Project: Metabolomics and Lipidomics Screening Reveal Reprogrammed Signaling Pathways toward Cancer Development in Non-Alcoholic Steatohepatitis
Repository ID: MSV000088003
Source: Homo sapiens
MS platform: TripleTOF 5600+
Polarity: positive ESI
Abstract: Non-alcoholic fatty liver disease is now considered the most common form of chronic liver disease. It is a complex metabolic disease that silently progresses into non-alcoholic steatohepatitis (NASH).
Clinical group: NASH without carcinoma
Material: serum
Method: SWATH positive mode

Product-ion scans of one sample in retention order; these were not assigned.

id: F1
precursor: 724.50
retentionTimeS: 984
ms2:
- [722.4247, 169]
- [720.3434, 184]
- [719.3956, 220]
- [717.2190, 235]
- [716.3951, 144]
- [715.3737, 161]
- [710.4355, 363]
- [701.3555, 249]
- [701.2564, 128]
- [345.0773, 202]
- [344.0770, 151]
- [343.0759, 999]
- [327.1013, 274]
- [184.0734, 196]

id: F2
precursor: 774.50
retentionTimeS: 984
ms2:
- [760.5782, 254]
- [759.5563, 459]
- [759.3647, 64]
- [758.5664, 891]
- [758.2056, 134]
- [756.3438, 70]
- [754.4337, 105]
- [532.2802, 101]
- [376.2922, 69]
- [375.2881, 217]
- [358.2812, 295]
- [357.2785, 999]
- [343.0734, 73]
- [184.0720, 440]

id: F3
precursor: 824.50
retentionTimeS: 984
ms2:
- [822.5453, 333]
- [820.5298, 171]
- [808.5787, 183]
- [807.5737, 343]
- [807.3458, 127]
- [805.3647, 121]
- [786.5928, 132]
- [785.5992, 152]
- [532.2736, 164]
- [433.2613, 187]
- [432.2592, 310]
- [431.2549, 999]
- [415.2834, 306]
- [357.2775, 189]

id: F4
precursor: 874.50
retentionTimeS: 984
ms2:
- [867.5544, 175]
- [865.5762, 199]
- [864.5562, 221]
- [864.4266, 212]
- [860.4220, 205]
- [859.4187, 327]
- [858.3862, 540]
- [857.3925, 999]
- [855.5051, 160]
- [851.4102, 205]
- [532.2847, 240]
- [489.2203, 422]
- [473.2459, 192]
- [343.0701, 183]

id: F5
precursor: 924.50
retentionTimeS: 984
ms2:
- [922.5704, 137]
- [912.5795, 174]
- [908.3425, 137]
- [904.4069, 210]
- [534.2907, 119]
- [533.2878, 263]
- [532.2767, 999]
- [529.1771, 157]
- [527.1732, 152]
- [517.3060, 136]
- [516.3068, 527]
- [511.2003, 149]
- [473.2067, 113]
- [343.0759, 153]

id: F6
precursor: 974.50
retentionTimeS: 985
ms2:
- [968.2491, 768]
- [965.3218, 636]
- [962.5657, 791]
- [960.4413, 547]
- [958.9117, 699]
- [958.3665, 741]
- [958.1548, 739]
- [956.5849, 572]
- [951.4576, 634]
- [601.1147, 731]
- [532.2909, 999]
- [516.3119, 740]
- [416.2110, 607]
- [343.0781, 564]

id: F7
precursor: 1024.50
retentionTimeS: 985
ms2:
- [1020.5348, 668]
- [1017.4423, 574]
- [1015.3713, 999]
- [1014.4086, 575]
- [1013.4478, 466]
- [1012.4830, 792]
- [1011.4213, 819]
- [1009.5697, 574]
- [1009.3398, 615]
- [1006.7138, 526]
- [1003.5171, 525]
- [533.2675, 662]
- [532.2808, 965]
- [343.0729, 466]

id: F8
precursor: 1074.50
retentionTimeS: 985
ms2:
- [1071.5249, 615]
- [1063.6302, 640]
- [1060.5186, 740]
- [1059.5424, 798]
- [1058.0383, 799]
- [1057.0701, 699]
- [1056.3524, 671]
- [1055.0479, 890]
- [1053.8989, 952]
- [1053.4473, 702]
- [1052.6248, 571]
- [1049.5115, 633]
- [532.2774, 999]
- [416.2109, 846]

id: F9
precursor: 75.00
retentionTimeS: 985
ms2:
- [69.0444, 178]
- [65.0390, 47]
- [61.0312, 250]
- [60.0817, 54]
- [60.0496, 131]
- [59.0494, 999]
- [56.0495, 61]
- [53.0024, 93]

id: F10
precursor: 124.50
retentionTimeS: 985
ms2:
- [122.0972, 117]
- [121.0959, 104]
- [121.0299, 130]
- [119.0860, 163]
- [118.0848, 999]
- [114.0893, 144]
- [109.0113, 140]
- [108.0775, 139]
- [73.0635, 131]
- [72.0787, 110]
- [65.0359, 139]
- [59.0709, 210]
- [59.0479, 515]
- [58.0640, 679]

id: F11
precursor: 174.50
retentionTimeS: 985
ms2:
- [170.0960, 245]
- [167.0668, 250]
- [158.1532, 999]
- [158.0995, 260]
- [152.0611, 210]
- [149.0211, 721]
- [145.0977, 191]
- [135.0444, 497]
- [133.0655, 211]
- [112.8944, 170]
- [107.0483, 224]
- [105.0696, 164]
- [91.0535, 223]
- [77.0385, 175]

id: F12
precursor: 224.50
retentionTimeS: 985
ms2:
- [222.1100, 257]
- [220.1778, 438]
- [219.1729, 343]
- [217.1072, 277]
- [214.2515, 263]
- [208.1409, 227]
- [205.1594, 784]
- [203.1449, 223]
- [165.0563, 457]
- [159.0653, 382]
- [149.0224, 999]
- [140.9994, 235]
- [93.0721, 293]
- [91.0530, 293]

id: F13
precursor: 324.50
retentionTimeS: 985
ms2:
- [319.2660, 413]
- [319.1711, 689]
- [317.1102, 468]
- [313.3244, 422]
- [312.3269, 999]
- [309.1333, 439]
- [307.2418, 567]
- [304.2961, 458]
- [295.2234, 670]
- [262.2522, 554]
- [197.9256, 534]
- [185.0814, 741]
- [143.0332, 387]
- [129.0146, 501]

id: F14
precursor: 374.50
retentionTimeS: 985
ms2:
- [372.3100, 120]
- [371.2740, 116]
- [359.1535, 92]
- [358.2842, 351]
- [357.2801, 999]
- [357.1296, 88]
- [339.2722, 68]
- [275.2021, 67]
- [257.0738, 122]
- [193.1124, 69]
- [161.1320, 82]
- [149.0233, 170]
- [147.1146, 74]
- [135.1153, 100]

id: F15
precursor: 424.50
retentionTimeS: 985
ms2:
- [419.2170, 79]
- [415.2716, 129]
- [415.1219, 71]
- [410.3286, 56]
- [409.1443, 86]
- [408.2903, 48]
- [393.2968, 66]
- [375.2906, 140]
- [359.2837, 50]
- [358.2853, 365]
- [357.2816, 999]
- [343.0730, 55]
- [339.2694, 56]
- [135.1169, 46]

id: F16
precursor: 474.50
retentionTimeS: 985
ms2:
- [468.3022, 49]
- [465.1232, 48]
- [464.3097, 56]
- [453.2290, 115]
- [445.1126, 97]
- [429.0857, 74]
- [352.1297, 118]
- [341.0172, 111]
- [299.1362, 51]
- [257.2276, 152]
- [185.0750, 98]
- [184.0729, 999]
- [124.9992, 53]
- [104.1054, 269]

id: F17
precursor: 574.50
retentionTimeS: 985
ms2:
- [568.3911, 144]
- [567.2866, 179]
- [562.2938, 151]
- [561.2943, 240]
- [561.2059, 193]
- [560.2023, 351]
- [559.2018, 999]
- [556.2805, 153]
- [553.2932, 220]
- [551.3075, 137]
- [521.2420, 236]
- [464.2806, 207]
- [441.1027, 210]
- [337.2707, 429]

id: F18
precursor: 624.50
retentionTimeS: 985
ms2:
- [621.3472, 395]
- [617.4601, 305]
- [616.4362, 259]
- [616.1780, 359]
- [615.4325, 467]
- [615.3475, 241]
- [613.3224, 237]
- [612.1804, 371]
- [611.1846, 594]
- [610.1865, 999]
- [607.3633, 264]
- [361.2744, 277]
- [356.0743, 233]
- [355.0756, 547]

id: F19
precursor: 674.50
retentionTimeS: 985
ms2:
- [672.3071, 281]
- [671.3112, 893]
- [667.2590, 314]
- [661.2497, 306]
- [660.3313, 292]
- [660.2584, 398]
- [659.3271, 746]
- [658.3068, 368]
- [657.3044, 999]
- [465.3008, 388]
- [431.2566, 355]
- [429.0936, 326]
- [357.2777, 562]
- [329.1522, 310]

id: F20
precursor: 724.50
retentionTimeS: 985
ms2:
- [722.4125, 154]
- [719.4055, 342]
- [719.1975, 132]
- [717.2257, 164]
- [713.3521, 137]
- [711.3296, 254]
- [710.4166, 290]
- [705.4315, 181]
- [703.4029, 131]
- [703.3555, 136]
- [345.0738, 131]
- [343.0778, 999]
- [327.0979, 294]
- [184.0737, 212]

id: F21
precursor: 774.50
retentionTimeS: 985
ms2:
- [761.5770, 78]
- [760.5943, 169]
- [760.2340, 61]
- [759.5717, 335]
- [758.5732, 644]
- [755.4138, 62]
- [754.4359, 68]
- [750.5806, 59]
- [749.5944, 69]
- [393.3010, 73]
- [375.2914, 170]
- [358.2832, 246]
- [357.2812, 999]
- [184.0737, 317]

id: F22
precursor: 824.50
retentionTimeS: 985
ms2:
- [822.4403, 74]
- [810.5860, 115]
- [808.5810, 120]
- [807.5775, 192]
- [786.6002, 101]
- [785.6014, 91]
- [532.2857, 97]
- [433.2566, 135]
- [432.2567, 266]
- [431.2565, 999]
- [416.2859, 102]
- [415.2823, 255]
- [357.2781, 184]
- [184.0734, 85]

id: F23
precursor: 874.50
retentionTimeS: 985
ms2:
- [872.4923, 574]
- [867.4827, 505]
- [860.5673, 396]
- [859.3760, 370]
- [858.4009, 556]
- [857.4037, 874]
- [856.4160, 393]
- [851.3917, 680]
- [532.2792, 407]
- [505.1907, 377]
- [489.2226, 999]
- [473.2456, 512]
- [468.2943, 430]
- [343.0782, 561]

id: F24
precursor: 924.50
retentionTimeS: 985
ms2:
- [920.4736, 344]
- [919.4811, 335]
- [912.6725, 413]
- [911.4334, 282]
- [909.5720, 291]
- [908.5998, 302]
- [908.4490, 312]
- [903.5010, 321]
- [533.2814, 493]
- [532.2791, 999]
- [529.1821, 316]
- [527.1719, 423]
- [516.3051, 902]
- [343.0774, 286]

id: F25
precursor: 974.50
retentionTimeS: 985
ms2:
- [972.5518, 498]
- [971.1904, 628]
- [969.4183, 431]
- [968.5875, 689]
- [967.3733, 583]
- [963.5363, 689]
- [962.5336, 474]
- [962.4936, 432]
- [962.1556, 625]
- [956.2032, 556]
- [953.4552, 581]
- [952.4653, 491]
- [532.2802, 999]
- [416.2209, 470]

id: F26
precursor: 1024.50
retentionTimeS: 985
ms2:
- [1021.7849, 308]
- [1019.8633, 380]
- [1019.6179, 294]
- [1017.4362, 295]
- [1015.3607, 999]
- [1014.6334, 390]
- [1013.6042, 294]
- [1011.8251, 362]
- [1004.2777, 360]
- [974.7587, 372]
- [702.3474, 456]
- [532.2798, 693]
- [416.2188, 405]
- [343.0820, 343]

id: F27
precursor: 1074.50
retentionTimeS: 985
ms2:
- [1072.9846, 519]
- [1067.6083, 635]
- [1058.2197, 513]
- [1058.0598, 677]
- [1056.7295, 512]
- [1054.7170, 656]
- [1053.4810, 511]
- [1052.7778, 422]
- [1047.5452, 417]
- [1042.7012, 462]
- [785.6034, 810]
- [679.0693, 451]
- [532.2856, 999]
- [416.2151, 545]

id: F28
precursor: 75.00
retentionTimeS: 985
ms2:
- [70.0635, 51]
- [69.0441, 164]
- [61.0337, 190]
- [60.0795, 58]
- [59.0484, 999]
- [58.0605, 43]
- [53.0017, 168]

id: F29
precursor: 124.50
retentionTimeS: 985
ms2:
- [122.0989, 92]
- [121.0321, 146]
- [120.0854, 74]
- [118.0878, 999]
- [109.0100, 84]
- [93.0556, 77]
- [77.0401, 111]
- [73.0653, 95]
- [72.0818, 141]
- [70.0650, 93]
- [65.0391, 156]
- [59.0729, 199]
- [59.0503, 354]
- [58.0654, 679]

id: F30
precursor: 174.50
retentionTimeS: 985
ms2:
- [170.0956, 278]
- [167.0721, 221]
- [162.1108, 236]
- [158.1537, 999]
- [158.0959, 246]
- [149.0227, 673]
- [135.0960, 259]
- [135.0442, 588]
- [121.0262, 266]
- [107.0486, 236]
- [102.0886, 182]
- [95.0495, 227]
- [91.0522, 195]
- [77.0390, 255]

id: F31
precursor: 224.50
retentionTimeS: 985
ms2:
- [222.1107, 265]
- [220.1743, 298]
- [219.1714, 393]
- [217.1102, 229]
- [205.1553, 596]
- [195.1167, 229]
- [165.0564, 399]
- [159.0627, 369]
- [158.0222, 219]
- [149.0207, 999]
- [147.0768, 299]
- [145.0970, 259]
- [91.0529, 253]
- [73.0635, 219]

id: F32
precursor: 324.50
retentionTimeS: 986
ms2:
- [321.2438, 429]
- [321.1412, 416]
- [320.2867, 560]
- [319.1683, 829]
- [317.1166, 545]
- [313.3254, 450]
- [312.3265, 849]
- [295.2296, 580]
- [279.8908, 413]
- [262.2509, 509]
- [217.1086, 551]
- [197.9269, 547]
- [185.0800, 999]
- [129.0143, 652]

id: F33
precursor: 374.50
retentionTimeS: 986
ms2:
- [372.3117, 84]
- [371.2777, 80]
- [358.2857, 408]
- [357.2802, 999]
- [357.1309, 93]
- [339.2663, 87]
- [257.0746, 71]
- [215.1820, 86]
- [175.1475, 77]
- [161.1321, 99]
- [149.0239, 92]
- [147.1174, 86]
- [135.1172, 130]
- [133.1018, 83]

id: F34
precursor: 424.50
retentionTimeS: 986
ms2:
- [416.2802, 69]
- [415.2807, 150]
- [415.1196, 73]
- [410.3276, 67]
- [409.1785, 54]
- [409.1410, 84]
- [401.2206, 80]
- [393.3024, 58]
- [375.2905, 120]
- [358.2842, 332]
- [357.2808, 999]
- [339.2705, 65]
- [273.0726, 75]
- [195.1347, 67]

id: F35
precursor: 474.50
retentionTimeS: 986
ms2:
- [468.2964, 64]
- [464.2975, 72]
- [453.2464, 108]
- [446.1186, 62]
- [445.1179, 116]
- [429.0879, 62]
- [352.1328, 103]
- [341.0172, 115]
- [311.2542, 77]
- [299.1392, 66]
- [257.2251, 191]
- [185.0766, 92]
- [184.0721, 999]
- [104.1056, 256]

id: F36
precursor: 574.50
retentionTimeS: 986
ms2:
- [572.3986, 139]
- [567.2926, 173]
- [563.3338, 223]
- [561.3009, 299]
- [561.2025, 214]
- [560.1990, 349]
- [559.3002, 172]
- [559.1993, 999]
- [557.3012, 146]
- [556.2839, 160]
- [551.3015, 171]
- [464.2832, 266]
- [441.0987, 213]
- [337.2727, 496]

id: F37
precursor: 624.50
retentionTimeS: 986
ms2:
- [621.3493, 375]
- [619.3442, 255]
- [617.4556, 304]
- [616.1729, 392]
- [615.4456, 280]
- [612.1841, 772]
- [611.1890, 658]
- [610.1885, 999]
- [603.2891, 402]
- [361.2788, 294]
- [356.0722, 296]
- [355.0708, 696]
- [343.0759, 334]
- [337.2780, 251]

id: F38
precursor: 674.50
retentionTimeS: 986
ms2:
- [671.3074, 982]
- [667.3622, 226]
- [666.3718, 262]
- [664.3552, 237]
- [663.2606, 249]
- [661.2607, 427]
- [660.3112, 396]
- [659.3069, 999]
- [657.3247, 401]
- [655.3149, 295]
- [431.2604, 369]
- [430.0817, 238]
- [410.3252, 332]
- [357.2764, 665]

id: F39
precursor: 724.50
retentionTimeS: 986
ms2:
- [720.3189, 157]
- [719.3784, 298]
- [717.2098, 133]
- [713.4466, 132]
- [711.4099, 180]
- [710.4075, 260]
- [708.3882, 135]
- [704.4771, 203]
- [701.2366, 138]
- [345.0684, 192]
- [344.0720, 135]
- [343.0741, 999]
- [327.0966, 343]
- [184.0712, 226]

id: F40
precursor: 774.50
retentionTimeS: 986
ms2:
- [761.5844, 77]
- [761.3716, 68]
- [760.5754, 241]
- [759.5731, 290]
- [759.2191, 82]
- [758.5712, 599]
- [749.5729, 94]
- [737.4534, 62]
- [393.3008, 66]
- [376.2896, 84]
- [375.2885, 196]
- [358.2817, 304]
- [357.2793, 999]
- [184.0738, 319]

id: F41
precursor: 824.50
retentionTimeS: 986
ms2:
- [822.5291, 109]
- [820.4941, 263]
- [810.6001, 118]
- [809.4029, 145]
- [808.5840, 208]
- [807.5640, 253]
- [804.5372, 108]
- [786.5949, 228]
- [785.5963, 303]
- [433.2563, 138]
- [432.2587, 362]
- [431.2564, 999]
- [415.2829, 342]
- [357.2796, 293]

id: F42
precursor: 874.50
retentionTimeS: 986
ms2:
- [872.5413, 374]
- [872.4235, 397]
- [865.5532, 383]
- [861.4874, 431]
- [858.4024, 825]
- [857.3891, 999]
- [854.4028, 301]
- [852.4603, 312]
- [532.2807, 329]
- [507.1936, 330]
- [491.2192, 308]
- [490.2238, 299]
- [489.2269, 860]
- [469.2178, 352]

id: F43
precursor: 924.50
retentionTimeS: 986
ms2:
- [921.4937, 358]
- [920.4779, 238]
- [919.4595, 317]
- [908.2652, 324]
- [907.4147, 453]
- [904.5001, 285]
- [901.4850, 314]
- [533.2770, 446]
- [532.2778, 999]
- [527.1807, 391]
- [517.3149, 364]
- [516.3080, 528]
- [416.2020, 294]
- [343.0717, 297]

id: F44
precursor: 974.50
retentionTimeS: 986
ms2:
- [972.2764, 584]
- [971.5615, 707]
- [963.3043, 668]
- [960.1768, 611]
- [959.4677, 728]
- [959.3744, 607]
- [954.0759, 665]
- [953.5239, 979]
- [951.3083, 999]
- [935.4415, 898]
- [603.1069, 578]
- [532.2744, 955]
- [527.1935, 746]
- [416.2117, 625]

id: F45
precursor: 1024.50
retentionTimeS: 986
ms2:
- [1020.5879, 641]
- [1018.5928, 366]
- [1015.3531, 692]
- [1014.4398, 411]
- [1010.4417, 410]
- [1009.4973, 455]
- [1008.5943, 799]
- [1007.4686, 390]
- [1002.1102, 410]
- [647.1763, 403]
- [533.2866, 450]
- [532.2783, 999]
- [527.1963, 381]
- [416.2134, 429]

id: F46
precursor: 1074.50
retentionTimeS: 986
ms2:
- [1071.5592, 465]
- [1069.6697, 507]
- [1069.5557, 404]
- [1064.4752, 421]
- [1064.4011, 421]
- [1061.6907, 402]
- [1061.4766, 532]
- [1060.7124, 589]
- [1060.5063, 550]
- [1060.0642, 593]
- [1058.5775, 636]
- [1053.5297, 694]
- [532.2881, 999]
- [416.2138, 558]

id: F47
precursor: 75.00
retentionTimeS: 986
ms2:
- [72.0794, 40]
- [69.0445, 218]
- [61.0308, 52]
- [60.0797, 63]
- [60.0514, 96]
- [59.0499, 999]
- [58.0339, 50]
- [55.0520, 57]
- [53.0396, 76]
- [53.0015, 104]
- [50.0137, 40]

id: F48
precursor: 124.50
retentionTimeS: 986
ms2:
- [122.0947, 83]
- [121.0314, 160]
- [119.0858, 90]
- [118.0875, 999]
- [109.0103, 74]
- [93.0612, 91]
- [91.0550, 113]
- [84.9599, 80]
- [72.0815, 104]
- [65.0378, 212]
- [61.0378, 86]
- [59.0723, 253]
- [59.0489, 281]
- [58.0645, 493]

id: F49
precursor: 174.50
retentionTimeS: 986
ms2:
- [170.0961, 192]
- [167.0699, 275]
- [162.1118, 160]
- [161.0930, 142]
- [158.1517, 999]
- [158.0943, 155]
- [157.0791, 163]
- [149.0226, 617]
- [135.0417, 514]
- [133.0649, 220]
- [128.0607, 157]
- [121.0261, 191]
- [102.0898, 175]
- [84.9573, 143]

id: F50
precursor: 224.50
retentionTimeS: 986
ms2:
- [220.1860, 411]
- [219.1766, 306]
- [206.1626, 265]
- [205.1579, 969]
- [197.0966, 282]
- [173.0961, 278]
- [165.0567, 412]
- [159.0671, 459]
- [149.0219, 999]
- [93.0700, 451]
- [91.0532, 453]
- [77.0366, 300]
- [69.0685, 283]
- [55.0527, 268]

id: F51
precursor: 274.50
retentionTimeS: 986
ms2:
- [256.3004, 106]
- [205.0864, 48]
- [150.0254, 110]
- [149.0241, 999]

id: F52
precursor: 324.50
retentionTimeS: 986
ms2:
- [322.3102, 474]
- [320.2974, 413]
- [318.2857, 400]
- [314.3432, 456]
- [312.3300, 999]
- [304.3070, 369]
- [295.2347, 498]
- [217.1127, 370]
- [197.9285, 381]
- [185.0817, 950]
- [173.1317, 513]
- [135.1161, 368]
- [129.0200, 480]
- [91.0543, 403]

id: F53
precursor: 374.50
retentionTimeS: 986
ms2:
- [372.3083, 84]
- [359.2817, 81]
- [358.2829, 426]
- [357.2785, 999]
- [357.1320, 77]
- [339.2692, 97]
- [275.1989, 77]
- [215.1798, 93]
- [201.1650, 72]
- [175.1479, 77]
- [161.1324, 122]
- [149.1311, 75]
- [147.1156, 98]
- [135.1165, 99]

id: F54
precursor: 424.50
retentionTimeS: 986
ms2:
- [419.2210, 64]
- [415.2775, 105]
- [411.1532, 45]
- [410.3196, 58]
- [409.1441, 115]
- [408.2899, 68]
- [375.2903, 141]
- [359.2829, 45]
- [358.2804, 339]
- [357.2781, 999]
- [339.2692, 66]
- [195.1302, 42]
- [185.1166, 40]
- [135.1154, 52]

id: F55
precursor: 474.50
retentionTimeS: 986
ms2:
- [469.2187, 105]
- [464.2867, 78]
- [453.2381, 54]
- [446.1245, 51]
- [445.1176, 109]
- [429.0881, 78]
- [352.1289, 96]
- [341.0137, 104]
- [287.1378, 49]
- [257.2250, 160]
- [221.0825, 55]
- [185.0747, 69]
- [184.0722, 999]
- [104.1057, 227]

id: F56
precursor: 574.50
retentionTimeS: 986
ms2:
- [569.3033, 207]
- [567.2910, 179]
- [565.3007, 176]
- [563.3335, 155]
- [562.3393, 342]
- [561.2878, 322]
- [561.1870, 161]
- [560.2050, 473]
- [559.2003, 999]
- [551.2580, 192]
- [521.2402, 195]
- [464.2791, 363]
- [441.1023, 179]
- [337.2715, 583]

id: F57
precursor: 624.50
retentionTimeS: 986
ms2:
- [621.3634, 530]
- [617.4626, 255]
- [616.4317, 305]
- [616.1708, 540]
- [615.4427, 336]
- [613.3382, 259]
- [612.1818, 570]
- [611.1843, 708]
- [610.1865, 999]
- [604.3021, 287]
- [603.3002, 423]
- [361.2741, 474]
- [356.0710, 317]
- [355.0691, 657]

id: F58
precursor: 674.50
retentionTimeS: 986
ms2:
- [672.3088, 309]
- [671.3061, 531]
- [667.3504, 254]
- [661.2776, 422]
- [660.3053, 583]
- [659.3185, 999]
- [659.2600, 598]
- [658.3187, 472]
- [657.3032, 328]
- [656.3996, 242]
- [431.2570, 265]
- [429.0887, 225]
- [415.2797, 215]
- [357.2779, 379]

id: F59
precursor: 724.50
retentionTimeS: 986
ms2:
- [722.4318, 323]
- [721.3867, 168]
- [720.3244, 222]
- [719.3911, 257]
- [717.3163, 212]
- [715.3146, 173]
- [710.3865, 246]
- [709.4154, 167]
- [701.5595, 196]
- [345.0690, 203]
- [344.0774, 160]
- [343.0724, 999]
- [327.0973, 284]
- [184.0730, 262]

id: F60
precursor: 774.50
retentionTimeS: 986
ms2:
- [767.5928, 90]
- [761.2214, 70]
- [760.5825, 284]
- [759.5712, 396]
- [758.5684, 763]
- [758.2252, 116]
- [757.3942, 96]
- [756.1342, 65]
- [749.5751, 71]
- [737.4631, 71]
- [375.2876, 243]
- [358.2820, 292]
- [357.2790, 999]
- [184.0735, 399]

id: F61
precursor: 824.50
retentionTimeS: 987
ms2:
- [822.5247, 93]
- [820.5334, 85]
- [811.6185, 74]
- [810.6018, 76]
- [808.5782, 97]
- [807.5713, 140]
- [786.6042, 90]
- [785.5891, 229]
- [433.2548, 115]
- [432.2617, 325]
- [431.2586, 999]
- [416.2859, 80]
- [415.2846, 272]
- [357.2819, 181]

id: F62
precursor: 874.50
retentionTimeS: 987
ms2:
- [870.9837, 256]
- [861.5077, 215]
- [859.3940, 201]
- [858.4620, 343]
- [858.3956, 269]
- [857.3839, 999]
- [854.5168, 240]
- [853.3385, 194]
- [505.1889, 181]
- [489.2189, 452]
- [473.2480, 245]
- [469.2158, 343]
- [468.2997, 238]
- [343.0815, 243]

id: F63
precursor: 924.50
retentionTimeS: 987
ms2:
- [920.4748, 278]
- [919.5181, 210]
- [919.4100, 203]
- [916.5248, 270]
- [912.5134, 193]
- [908.5912, 216]
- [908.4108, 187]
- [907.4301, 314]
- [903.5167, 290]
- [533.2923, 309]
- [532.2786, 652]
- [527.1808, 450]
- [517.3000, 225]
- [516.3007, 999]

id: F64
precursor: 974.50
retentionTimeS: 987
ms2:
- [972.9971, 568]
- [972.8853, 626]
- [972.4800, 563]
- [965.5129, 567]
- [963.4261, 844]
- [960.5518, 969]
- [960.1461, 624]
- [958.8030, 999]
- [951.5045, 808]
- [950.8376, 866]
- [919.4499, 669]
- [697.2040, 585]
- [533.2811, 722]
- [532.2831, 721]

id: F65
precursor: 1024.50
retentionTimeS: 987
ms2:
- [1019.3521, 322]
- [1019.1234, 324]
- [1018.6639, 378]
- [1016.3459, 360]
- [1015.4167, 539]
- [1011.1544, 320]
- [1010.6661, 320]
- [1009.6376, 463]
- [1006.9637, 498]
- [1005.5839, 320]
- [1004.5443, 502]
- [1001.4156, 338]
- [532.2842, 999]
- [416.2117, 495]

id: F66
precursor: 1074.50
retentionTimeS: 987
ms2:
- [1072.0327, 850]
- [1068.7725, 755]
- [1067.6595, 852]
- [1062.5446, 781]
- [1062.3391, 751]
- [1060.8994, 846]
- [1057.0819, 589]
- [1056.4030, 948]
- [1054.6373, 619]
- [1053.5430, 847]
- [797.5192, 594]
- [785.6016, 732]
- [677.0251, 602]
- [532.2753, 999]

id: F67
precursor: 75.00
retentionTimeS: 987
ms2:
- [69.0428, 213]
- [61.0357, 163]
- [60.0806, 66]
- [60.0514, 62]
- [59.0489, 999]
- [53.0011, 180]
- [51.0224, 51]

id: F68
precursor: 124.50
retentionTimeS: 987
ms2:
- [122.0895, 82]
- [121.0287, 112]
- [118.0847, 999]
- [114.0916, 94]
- [107.0723, 60]
- [93.0295, 58]
- [77.0395, 82]
- [73.0639, 66]
- [72.0806, 143]
- [65.0381, 191]
- [60.0422, 58]
- [59.0714, 261]
- [59.0480, 280]
- [58.0643, 626]

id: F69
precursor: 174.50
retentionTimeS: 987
ms2:
- [167.0721, 288]
- [163.0409, 239]
- [158.1548, 999]
- [158.0990, 240]
- [149.0222, 586]
- [135.1104, 436]
- [133.0656, 230]
- [121.0272, 303]
- [117.0578, 284]
- [107.0484, 273]
- [102.0905, 225]
- [91.0557, 252]
- [77.0373, 229]
- [65.0384, 223]

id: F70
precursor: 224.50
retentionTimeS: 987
ms2:
- [217.1088, 282]
- [205.1594, 590]
- [165.0570, 300]
- [159.0644, 262]
- [149.0231, 999]
- [145.0979, 357]
- [129.0706, 246]
- [93.0676, 415]
- [91.0528, 287]
- [79.0542, 306]
- [77.0385, 288]
- [73.0630, 230]
- [69.0685, 229]
- [55.0534, 255]

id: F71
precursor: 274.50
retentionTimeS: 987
ms2:
- [256.3021, 108]
- [205.0862, 65]
- [201.0478, 50]
- [150.0300, 104]
- [149.0250, 999]
- [121.0308, 48]

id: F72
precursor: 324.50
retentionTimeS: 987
ms2:
- [321.2576, 474]
- [321.1415, 677]
- [320.2894, 609]
- [319.1736, 728]
- [317.1187, 887]
- [314.3452, 988]
- [312.3294, 933]
- [303.1974, 460]
- [302.2998, 446]
- [295.2298, 999]
- [217.1082, 444]
- [197.9267, 532]
- [185.0806, 817]
- [129.0156, 558]

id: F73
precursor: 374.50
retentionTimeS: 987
ms2:
- [372.3063, 90]
- [371.2830, 82]
- [358.2815, 390]
- [357.2778, 999]
- [357.1285, 77]
- [339.2638, 118]
- [257.0703, 66]
- [215.1785, 64]
- [195.1354, 58]
- [175.1485, 62]
- [161.1312, 88]
- [149.0218, 125]
- [135.1164, 113]
- [133.0989, 74]

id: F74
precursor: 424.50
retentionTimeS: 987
ms2:
- [417.2076, 48]
- [415.2775, 114]
- [409.1392, 107]
- [393.2979, 49]
- [375.2815, 122]
- [359.2820, 60]
- [358.2806, 307]
- [357.2774, 999]
- [273.0672, 47]
- [195.1291, 56]
- [175.1440, 42]
- [161.1321, 59]
- [147.1158, 50]
- [135.1155, 50]

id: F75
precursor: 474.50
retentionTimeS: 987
ms2:
- [469.2108, 59]
- [465.3163, 56]
- [464.2944, 73]
- [453.2418, 63]
- [446.1201, 62]
- [445.1166, 118]
- [429.0918, 102]
- [352.1325, 87]
- [341.0197, 112]
- [257.2288, 168]
- [221.0832, 58]
- [185.0762, 79]
- [184.0740, 999]
- [104.1064, 251]

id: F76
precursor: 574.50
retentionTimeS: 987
ms2:
- [569.2979, 297]
- [566.3439, 254]
- [563.3454, 275]
- [561.2897, 372]
- [560.2004, 351]
- [559.2047, 999]
- [558.3022, 349]
- [554.1627, 231]
- [527.1868, 260]
- [464.2844, 717]
- [441.1028, 330]
- [338.2780, 232]
- [337.2741, 959]
- [112.8960, 253]

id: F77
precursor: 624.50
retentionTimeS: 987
ms2:
- [622.3550, 335]
- [621.3668, 594]
- [621.3008, 245]
- [617.1732, 249]
- [616.4340, 245]
- [616.1716, 545]
- [615.4339, 321]
- [612.1847, 657]
- [611.1841, 809]
- [610.1890, 999]
- [603.2897, 650]
- [361.2739, 523]
- [355.0710, 680]
- [317.1870, 295]

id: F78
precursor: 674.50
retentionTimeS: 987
ms2:
- [672.3081, 132]
- [671.3066, 365]
- [669.3466, 121]
- [664.3854, 129]
- [663.3100, 189]
- [662.2676, 178]
- [661.2514, 232]
- [660.3123, 486]
- [659.3156, 999]
- [657.2993, 339]
- [651.3987, 141]
- [431.2548, 150]
- [357.2807, 175]
- [329.1452, 195]

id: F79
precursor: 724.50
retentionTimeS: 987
ms2:
- [722.3998, 184]
- [721.3333, 332]
- [720.3917, 185]
- [719.3945, 433]
- [717.3832, 184]
- [717.2313, 272]
- [712.4245, 246]
- [709.4094, 200]
- [701.5624, 205]
- [701.2247, 298]
- [345.0728, 230]
- [343.0739, 999]
- [327.1011, 330]
- [184.0727, 231]

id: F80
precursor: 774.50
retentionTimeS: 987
ms2:
- [761.5919, 66]
- [760.5818, 89]
- [759.5793, 247]
- [759.2279, 57]
- [758.5731, 521]
- [757.3694, 80]
- [737.4695, 66]
- [606.4510, 58]
- [375.2935, 128]
- [358.2859, 347]
- [357.2808, 999]
- [343.0748, 75]
- [339.2664, 61]
- [184.0745, 454]

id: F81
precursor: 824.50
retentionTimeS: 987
ms2:
- [822.5485, 98]
- [820.4270, 80]
- [809.5916, 69]
- [808.5851, 109]
- [807.5743, 161]
- [786.6119, 78]
- [785.5942, 282]
- [532.2773, 99]
- [433.2542, 138]
- [432.2628, 363]
- [431.2573, 999]
- [416.2826, 76]
- [415.2840, 318]
- [357.2768, 273]

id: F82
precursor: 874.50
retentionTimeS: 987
ms2:
- [872.4943, 232]
- [865.5471, 357]
- [862.4830, 324]
- [860.5816, 288]
- [860.4102, 212]
- [859.3914, 221]
- [858.4092, 521]
- [857.3915, 999]
- [856.4868, 287]
- [855.4147, 287]
- [505.1853, 366]
- [489.2215, 586]
- [473.2564, 322]
- [468.2899, 341]

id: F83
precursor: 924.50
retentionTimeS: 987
ms2:
- [921.4435, 240]
- [919.4680, 258]
- [913.9934, 332]
- [913.5300, 266]
- [910.4593, 256]
- [908.4357, 246]
- [907.4041, 321]
- [906.2499, 238]
- [905.4697, 333]
- [903.4901, 330]
- [533.2736, 247]
- [532.2772, 999]
- [527.1784, 333]
- [516.3069, 765]

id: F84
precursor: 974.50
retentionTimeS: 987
ms2:
- [971.3432, 382]
- [968.9504, 424]
- [966.1351, 999]
- [960.4897, 574]
- [958.3777, 382]
- [957.4286, 446]
- [954.5879, 424]
- [953.4861, 487]
- [951.4783, 614]
- [950.1575, 508]
- [919.4852, 394]
- [702.3466, 474]
- [601.0962, 606]
- [532.2834, 601]

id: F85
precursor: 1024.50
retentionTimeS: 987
ms2:
- [1016.4032, 215]
- [1015.6354, 362]
- [1015.4879, 260]
- [1015.3771, 999]
- [1014.7708, 225]
- [1013.5154, 396]
- [1008.4705, 371]
- [1007.1436, 214]
- [1004.4547, 426]
- [1003.5760, 237]
- [1002.4148, 268]
- [965.1536, 199]
- [532.2881, 394]
- [416.2158, 327]

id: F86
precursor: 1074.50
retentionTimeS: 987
ms2:
- [1072.6821, 706]
- [1069.4751, 730]
- [1068.6584, 701]
- [1067.0479, 785]
- [1060.4569, 531]
- [1055.3185, 555]
- [1055.0842, 999]
- [1051.4982, 755]
- [1051.3768, 554]
- [1050.7358, 834]
- [785.5940, 820]
- [533.2756, 536]
- [532.2755, 876]
- [431.2552, 554]

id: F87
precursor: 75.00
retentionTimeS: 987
ms2:
- [69.0441, 140]
- [61.0406, 100]
- [60.0815, 64]
- [59.0508, 999]
- [53.0028, 101]
- [51.0222, 62]

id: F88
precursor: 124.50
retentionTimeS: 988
ms2:
- [121.0299, 241]
- [119.0828, 140]
- [118.0841, 999]
- [115.0493, 110]
- [109.0102, 107]
- [91.0526, 122]
- [79.0552, 99]
- [77.0369, 105]
- [73.0641, 198]
- [72.0798, 153]
- [65.0380, 234]
- [59.0711, 270]
- [59.0486, 453]
- [58.0646, 730]

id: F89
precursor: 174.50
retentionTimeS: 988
ms2:
- [171.1512, 225]
- [170.0991, 216]
- [163.1261, 316]
- [163.0383, 301]
- [161.0970, 257]
- [158.1562, 999]
- [149.0232, 892]
- [136.0517, 216]
- [135.1154, 355]
- [135.0460, 539]
- [133.0634, 367]
- [132.0808, 233]
- [121.0282, 231]
- [105.0710, 248]

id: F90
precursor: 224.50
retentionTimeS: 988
ms2:
- [220.1804, 425]
- [219.1731, 412]
- [217.1065, 286]
- [214.0882, 283]
- [207.1637, 458]
- [205.1585, 949]
- [177.0535, 311]
- [165.0588, 363]
- [159.0655, 510]
- [149.0225, 999]
- [95.0856, 275]
- [93.0698, 264]
- [91.0555, 286]
- [73.0647, 287]

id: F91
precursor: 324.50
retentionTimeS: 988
ms2:
- [321.1322, 797]
- [319.1753, 655]
- [318.2923, 557]
- [314.3422, 789]
- [312.3256, 926]
- [303.1934, 475]
- [302.2867, 568]
- [295.2278, 884]
- [285.2112, 461]
- [275.1979, 584]
- [217.1063, 588]
- [185.0813, 999]
- [133.0941, 558]
- [119.0468, 562]
